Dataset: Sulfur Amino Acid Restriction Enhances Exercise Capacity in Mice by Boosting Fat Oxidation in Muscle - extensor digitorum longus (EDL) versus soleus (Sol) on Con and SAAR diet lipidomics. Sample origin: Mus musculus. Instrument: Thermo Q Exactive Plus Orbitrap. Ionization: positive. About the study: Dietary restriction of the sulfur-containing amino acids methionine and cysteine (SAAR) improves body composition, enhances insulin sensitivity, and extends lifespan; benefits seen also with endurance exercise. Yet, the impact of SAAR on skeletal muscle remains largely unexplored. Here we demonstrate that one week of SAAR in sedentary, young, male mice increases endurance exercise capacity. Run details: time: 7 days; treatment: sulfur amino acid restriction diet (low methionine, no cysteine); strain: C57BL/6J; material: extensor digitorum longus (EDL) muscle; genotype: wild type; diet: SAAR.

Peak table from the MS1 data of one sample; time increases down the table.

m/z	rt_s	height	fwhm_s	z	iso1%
684.430	349	1.8e6	8	3	92
518.082	349	5.9e5	7	-	-
554.596	349	4.5e5	10	-	-
554.345	349	4.3e5	7	-	-
506.825	349	3.8e5	8	-	-
724.447	349	2.7e5	18	-	-
699.105	350	1.8e6	8	3	109
528.838	350	6.8e5	7	-	-
718.440	350	5.8e5	11	3	91
733.116	350	5.6e5	10	3	94
529.089	350	5.5e5	7	-	-
747.791	350	4.3e5	8	3	136
565.603	350	4.1e5	7	-	-
713.781	352	1.8e6	7	3	98
728.456	352	1.5e6	7	3	107
550.851	352	7.6e5	7	2	55
551.102	352	7.5e5	8	-	-
539.844	352	6.1e5	7	-	-
540.095	352	5.7e5	8	-	-
762.466	352	4.9e5	10	3	92
587.616	352	4.6e5	11	-	-
576.610	352	4.5e5	11	-	-
777.142	352	3.6e5	8	3	134
598.370	352	2.9e5	7	-	-
743.132	353	1.5e6	7	3	115
562.108	353	6.7e5	7	-	-
598.623	353	4.0e5	8	-	-
576.860	353	4.0e5	7	-	-
587.365	353	3.7e5	11	-	-
757.807	354	1.3e6	7	3	118
772.482	354	1.2e6	7	3	123
584.121	354	7.8e5	8	-	-
573.115	354	6.9e5	8	-	-
572.864	354	6.8e5	7	2	73
584.373	354	4.8e5	6	-	-
609.378	354	2.8e5	6	2	95
787.158	356	1.1e6	8	3	114
595.128	356	8.3e5	7	-	-
594.877	356	7.4e5	7	-	-
631.391	356	4.0e5	7	2	73
